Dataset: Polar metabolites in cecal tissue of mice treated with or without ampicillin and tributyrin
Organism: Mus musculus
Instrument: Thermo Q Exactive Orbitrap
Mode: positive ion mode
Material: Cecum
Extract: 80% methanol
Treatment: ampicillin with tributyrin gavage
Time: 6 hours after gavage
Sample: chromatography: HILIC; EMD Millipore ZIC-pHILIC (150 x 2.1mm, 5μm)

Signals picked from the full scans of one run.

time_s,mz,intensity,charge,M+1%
939,99.044,5.3e4,-,-
939,541.174,4.5e5,1,21
939,519.193,1.4e5,1,22
939,515.111,8.1e4,1,31
941,250.051,4.4e5,-,-
941,112.050,3.2e5,-,-
941,245.061,2.5e5,-,-
941,271.104,2.1e5,-,-
941,158.045,1.7e5,-,-
941,289.151,9.9e4,-,-
941,304.187,6.9e4,-,-
941,261.145,6.4e4,-,-
941,260.155,6.3e4,-,-
941,178.009,6.3e4,-,-
941,378.071,6.2e4,-,-
941,350.228,5.8e4,-,-
941,198.037,5.7e4,-,-
941,219.134,5.6e4,-,-
941,172.097,5.6e4,-,-
941,117.037,5.5e4,-,-
941,557.148,2.8e5,1,27
941,511.097,2.3e5,1,15
941,527.072,8.6e4,-,-
942,176.055,5.8e5,-,-
942,234.077,3.9e5,1,11
942,232.140,3.8e5,1,9
942,145.119,8.9e4,-,-
942,275.052,7.4e4,-,-
942,132.066,6.7e4,-,-
944,328.125,6.6e4,-,-
944,315.158,6.5e4,-,-
944,280.103,6.5e4,-,-
944,247.129,6.4e4,-,-
945,705.185,2.3e5,1,30
945,454.149,1.5e5,1,19
945,536.219,1.5e5,1,21
945,448.204,5.5e4,-,-
946,306.058,1.0e5,-,-
946,249.108,9.3e4,-,-
946,201.111,5.1e4,-,-
947,457.167,4.0e5,1,18
947,439.156,7.4e4,1,20
948,314.075,6.4e4,-,-
948,684.256,1.9e5,1,28
950,98.984,4.6e5,-,-
950,332.156,4.5e5,1,13
950,195.003,3.1e5,-,-
950,275.135,2.0e5,-,-
950,272.088,1.3e5,-,-
950,140.011,1.1e5,-,-
950,247.092,7.1e4,-,-
950,204.134,7.0e4,-,-
950,190.047,7.0e4,-,-
950,345.035,6.7e4,-,-
950,199.017,6.4e4,-,-
950,148.080,6.1e4,-,-
950,232.959,5.7e4,-,-
950,303.130,5.3e4,-,-
950,216.985,5.0e4,-,-
952,305.146,1.6e5,-,-
952,249.054,8.6e4,-,-
952,338.342,7.7e4,-,-
952,210.977,6.1e4,-,-
952,302.064,6.0e4,-,-
952,582.061,1.9e5,1,19
952,598.035,7.7e4,1,17
954,160.097,6.4e4,-,-
954,497.057,5.5e4,-,-
956,315.080,2.9e5,1,13
956,325.043,2.4e5,-,-
956,84.044,1.9e5,-,-
956,227.575,9.0e4,-,-
956,331.054,6.3e4,-,-
956,450.019,2.2e5,1,12
956,465.993,1.1e5,1,13
958,130.159,3.7e5,-,-
958,293.098,2.8e5,1,16
958,369.249,2.4e5,1,19
958,260.053,1.5e5,-,-
958,855.066,8.7e4,1,23
960,381.100,5.9e5,1,11
960,397.074,3.9e5,1,14
960,185.128,3.4e5,2,18
960,204.154,2.8e5,-,-
960,262.103,2.6e5,1,10
960,176.067,1.4e5,-,-
960,324.129,6.2e4,-,-
960,661.055,1.1e5,1,16
960,536.079,7.8e4,1,16
962,462.182,1.4e5,1,15
962,639.124,1.3e5,1,21
962,771.120,1.1e5,1,25
962,592.136,9.5e4,1,17
962,549.178,5.5e4,1,23
964,296.064,4.1e5,1,9
964,376.145,2.8e5,1,17
964,277.139,1.6e5,-,-
964,214.647,9.3e4,-,-
964,133.049,6.0e4,-,-
964,850.108,2.4e5,1,25
964,507.101,9.6e4,1,14
966,359.118,2.1e5,1,17
966,205.155,1.8e5,-,-
966,179.055,1.6e5,-,-
966,219.134,1.1e5,-,-
966,197.066,8.4e4,-,-
966,199.132,6.0e4,-,-
966,424.134,5.5e4,-,-
966,656.097,2.4e5,-,-
966,519.127,2.3e5,1,21
966,570.154,1.7e5,1,16
966,559.107,8.0e4,-,-
967,234.025,3.3e5,-,-
967,249.999,3.3e5,-,-
967,247.129,6.9e4,-,-
967,422.036,6.2e4,-,-
967,209.139,5.6e4,-,-
967,350.101,5.0e4,-,-
968,845.150,5.9e5,1,21
968,445.061,4.1e5,1,10
968,483.046,2.1e5,1,12
968,867.132,1.1e5,1,19
968,672.070,8.4e4,1,16
968,676.071,5.9e4,1,20
968,465.035,5.1e4,-,-
969,204.087,5.8e5,1,10
969,213.040,4.5e5,-,-
969,290.020,2.3e5,-,-
969,194.032,1.2e5,-,-
969,138.055,1.1e5,-,-
969,195.017,1.1e5,-,-
969,405.068,8.2e4,-,-
969,122.995,7.5e4,-,-
969,123.979,5.9e4,-,-
970,819.124,2.3e5,1,26
970,461.035,1.8e5,1,9
970,616.045,1.2e5,1,16
970,664.172,1.0e5,1,26
970,625.116,8.9e4,1,22
971,423.130,4.9e5,-,-
971,343.113,3.5e5,-,-
971,72.984,2.5e5,-,-
971,315.106,9.9e4,-,-
971,133.074,9.3e4,-,-
971,227.125,6.2e4,-,-
972,615.154,5.5e5,1,25
972,450.128,3.8e5,1,17
972,535.095,1.6e5,1,16
972,826.190,1.3e5,1,30
972,596.240,1.1e5,1,23
972,507.134,9.0e4,1,17
972,661.163,8.7e4,1,21
973,278.087,6.2e5,1,10
973,324.059,4.4e5,-,-
973,325.102,2.7e5,-,-
973,216.014,1.9e5,-,-
973,301.152,1.6e5,-,-
973,274.092,1.1e5,-,-
973,152.055,1.1e5,-,-
973,231.988,9.6e4,-,-
973,395.109,7.8e4,-,-
973,310.113,7.7e4,-,-
973,135.029,7.4e4,-,-
973,168.065,5.6e4,-,-
973,560.091,5.3e5,1,18
973,564.098,4.6e5,1,12
973,775.134,2.4e5,1,19
973,500.138,5.1e4,1,16
975,349.054,5.4e5,1,14
975,196.040,4.2e5,-,-
975,137.046,3.3e5,-,-
975,137.610,3.1e5,-,-
975,146.027,1.9e5,-,-
975,72.984,1.7e5,-,-
975,292.103,1.1e5,-,-
975,245.042,8.5e4,-,-
975,247.140,7.6e4,-,-
975,292.114,7.4e4,-,-
975,143.154,5.8e4,-,-
975,586.081,6.2e4,-,-
977,276.155,4.0e5,-,-
977,261.120,8.5e4,-,-
977,138.112,6.4e4,-,-
977,472.166,3.9e5,1,20
977,705.118,1.0e5,1,16
977,749.108,8.9e4,1,20
977,701.109,7.2e4,1,19
977,582.073,6.0e4,1,21
979,353.114,1.8e5,-,-
979,241.155,1.2e5,-,-
979,188.176,9.7e4,-,-
979,122.081,9.6e4,-,-
979,274.212,8.7e4,-,-
979,360.150,7.1e4,-,-
979,375.044,7.0e4,-,-
979,490.074,2.5e5,1,13
979,601.195,1.3e5,1,26
979,494.081,1.1e5,1,10
979,633.235,5.6e4,1,28
981,337.172,6.1e5,1,13
